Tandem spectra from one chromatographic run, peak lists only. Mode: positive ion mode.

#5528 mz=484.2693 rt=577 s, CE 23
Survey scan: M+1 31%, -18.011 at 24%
strong (>30%): 484.2741 467.3564
medium (5-30%): 89.0597 399.1779 209.1172 133.0860 456.6521 73.9873 121.9466 180.0813 78.9841 231.0619 57.0021 148.1106

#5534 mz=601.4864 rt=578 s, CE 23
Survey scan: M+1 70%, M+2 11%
strong (>30%): 601.4825
weak (<5%): 229.0016 281.1056 297.0991 267.0891 435.2747 213.0058 283.0836 212.8236 229.0131 197.0110 466.9330 76.0647 405.9728 75.0999 79.9587

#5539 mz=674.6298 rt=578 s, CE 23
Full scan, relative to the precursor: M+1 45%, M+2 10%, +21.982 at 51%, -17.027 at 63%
strong (>30%): 660.6071 133.0860 89.0596 674.6377 177.1120 103.0505 467.9102 76.9098 416.8111 311.1878 103.1368 106.9532 82.0954 182.0792

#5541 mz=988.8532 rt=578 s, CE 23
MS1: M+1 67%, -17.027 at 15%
strong (>30%): 920.7081 861.6354
medium (5-30%): 202.0657 921.7164 704.5892 568.1938 119.9693 288.9903 797.7526 104.9579 275.7172 224.9688 694.5672 323.2155 274.8182

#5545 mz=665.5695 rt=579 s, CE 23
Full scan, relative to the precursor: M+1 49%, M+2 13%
strong (>30%): 665.5688
weak (<5%): 609.3967 553.3351 552.3302 608.3947 202.0656 634.5561 471.1883 242.8836

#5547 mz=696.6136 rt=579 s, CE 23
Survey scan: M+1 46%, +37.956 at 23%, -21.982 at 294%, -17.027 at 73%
strong (>30%): 397.3318 678.6747 535.4742 507.4405
medium (5-30%): 311.2929 672.6204 426.3647 267.0711 331.7468 85.1135 93.9982 159.0507 96.9426

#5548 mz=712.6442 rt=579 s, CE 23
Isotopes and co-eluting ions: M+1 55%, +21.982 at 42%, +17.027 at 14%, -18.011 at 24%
strong (>30%): 694.6969 88.1122 563.0050 282.8734 574.0534 372.1794 263.3089
medium (5-30%): 207.8781 174.7990

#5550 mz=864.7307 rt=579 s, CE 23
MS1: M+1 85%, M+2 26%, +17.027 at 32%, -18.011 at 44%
strong (>30%): 507.3678 102.1278 491.3725 493.3879 601.5201 567.4597 285.0586 332.8634 699.1510 207.9984
medium (5-30%): 226.2448 267.0655 184.9844

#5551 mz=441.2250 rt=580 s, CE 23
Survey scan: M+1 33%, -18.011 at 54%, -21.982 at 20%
strong (>30%): 441.2246
weak (<5%): 127.9078 307.0639 79.0926

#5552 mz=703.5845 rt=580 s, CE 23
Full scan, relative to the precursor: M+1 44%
strong (>30%): 184.0735 102.1277
medium (5-30%): 138.9333 542.9258 230.0829 506.5078 326.0461 670.2231 156.9298

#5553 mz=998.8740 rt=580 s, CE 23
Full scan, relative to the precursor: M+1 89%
strong (>30%): 184.0734 131.1601 385.6634 942.8022

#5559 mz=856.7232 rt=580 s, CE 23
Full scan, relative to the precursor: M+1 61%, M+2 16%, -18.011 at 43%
strong (>30%): 695.5820 184.0732 667.5509 397.3312 425.3623 856.7354 639.5182
medium (5-30%): 369.2989 453.3925 703.5850 611.4864 723.6139 769.4780 227.2007 574.4515 696.5870 583.4534
weak (<5%): 102.1278

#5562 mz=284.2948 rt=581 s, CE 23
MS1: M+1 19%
strong (>30%): 284.2946

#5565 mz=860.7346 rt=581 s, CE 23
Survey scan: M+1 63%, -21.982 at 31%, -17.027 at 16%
strong (>30%): 561.4511 603.5341
medium (5-30%): 719.6818 184.0731 563.4670 223.1692 559.4344 825.3910
weak (<5%): 718.6786

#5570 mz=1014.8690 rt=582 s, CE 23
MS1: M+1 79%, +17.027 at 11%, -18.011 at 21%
strong (>30%): 703.5844 613.4814 946.7180 319.1665 981.9835 405.0270 704.5884 131.0742 691.2607 407.9154 397.4723

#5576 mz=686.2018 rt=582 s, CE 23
strong (>30%): 643.5873 644.5901 431.0874
medium (5-30%): 429.0883 496.4427 391.3064 357.0673 430.0896 625.5749 468.4136 85.1010 359.0293 440.3804 361.0247 355.0700 356.0709 348.3260 412.3491

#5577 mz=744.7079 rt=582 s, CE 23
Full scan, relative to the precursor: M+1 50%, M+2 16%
strong (>30%): 184.0734 603.5372 626.5431 177.8093 677.4910 480.7640 199.0014 589.7583

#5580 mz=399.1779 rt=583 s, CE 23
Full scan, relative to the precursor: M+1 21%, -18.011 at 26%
strong (>30%): 399.1777
weak (<5%): 134.1174 57.0698 381.3543 380.3530 127.1117 116.1068 81.0698 188.1094 134.1287 59.0579

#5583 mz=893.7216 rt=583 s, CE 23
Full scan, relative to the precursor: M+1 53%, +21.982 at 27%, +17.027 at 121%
strong (>30%): 893.7202 613.4820
medium (5-30%): 599.5028 277.2160
weak (<5%): 615.4981 351.2529 295.2267 614.4863 611.4663 102.1277 337.2730

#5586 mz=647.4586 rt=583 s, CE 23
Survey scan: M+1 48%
strong (>30%): 647.4581
weak (<5%): 441.2911

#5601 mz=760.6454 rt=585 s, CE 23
strong (>30%): 184.0733 463.3779 599.5027
medium (5-30%): 299.0615 703.5870 505.1060 281.0518 431.0876 300.0634
weak (<5%): 301.0593 417.0360 282.0523 429.0877

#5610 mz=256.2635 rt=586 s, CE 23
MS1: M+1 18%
strong (>30%): 256.2632

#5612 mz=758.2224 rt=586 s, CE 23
strong (>30%): 503.1071 299.0616 429.0888 184.0732 758.2217 355.0700 415.0363 281.0508 359.0286
medium (5-30%): 715.6286 221.0848 239.0952 716.6306 697.6127 241.2159 596.5337 295.1024 213.1861

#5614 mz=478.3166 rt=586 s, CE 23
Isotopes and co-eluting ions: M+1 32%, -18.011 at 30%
strong (>30%): 81.7347 177.5876 116.8683 112.8880 51.7603 57.8610 96.1260 54.2900

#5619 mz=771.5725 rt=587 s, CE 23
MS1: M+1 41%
strong (>30%): 703.5839
medium (5-30%): 88.1120

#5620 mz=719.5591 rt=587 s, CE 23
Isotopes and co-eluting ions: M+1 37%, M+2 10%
strong (>30%): 719.5590
medium (5-30%): 184.0735 180.7851 205.9744 92.0204 79.9156 229.0548 89.0620 92.8952 162.1666 143.9424 109.1482

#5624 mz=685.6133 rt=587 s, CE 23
strong (>30%): 643.5867 430.0891 429.0887 431.0866 496.4439
medium (5-30%): 355.0702 391.3058 356.0709 359.0284 360.0282 468.4135 625.5759 412.3500 384.3183 440.3821 357.0681 383.3155 85.1012

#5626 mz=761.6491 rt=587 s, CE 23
strong (>30%): 703.5839 184.0733 464.3814 600.5057 463.3783 80.9478
medium (5-30%): 599.5007 704.5880 185.0770 577.5191 744.6201 300.0624
weak (<5%): 461.3624

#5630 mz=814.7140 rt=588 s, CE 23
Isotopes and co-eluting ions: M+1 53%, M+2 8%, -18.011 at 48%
strong (>30%): 184.0732 481.3883 579.5342 509.4185
medium (5-30%): 467.3737 629.5500 495.4033 207.9985 729.6011 185.0772 266.1750 733.6305 551.5015 469.4432 226.8468 379.4664 546.9968 440.4855

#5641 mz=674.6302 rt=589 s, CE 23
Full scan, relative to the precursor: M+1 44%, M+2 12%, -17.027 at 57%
strong (>30%): 278.2848 660.6044 202.0889 292.2995 89.0598 133.0858 177.1125 165.1185 235.7349

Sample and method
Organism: Homo sapiens
Mass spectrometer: Thermo Orbitrap Exploris 240
Study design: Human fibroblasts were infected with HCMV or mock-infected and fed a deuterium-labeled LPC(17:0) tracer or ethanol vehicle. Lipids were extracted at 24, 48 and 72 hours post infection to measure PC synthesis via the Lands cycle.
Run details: material: cultured fibroblast cells; time: 72 hours post infection; treatment: HCMV infection (TB40/E-GFP); strain: HFF-hTERT fibroblasts; sample source: Primary human fibroblast cells (HFF)
Dataset: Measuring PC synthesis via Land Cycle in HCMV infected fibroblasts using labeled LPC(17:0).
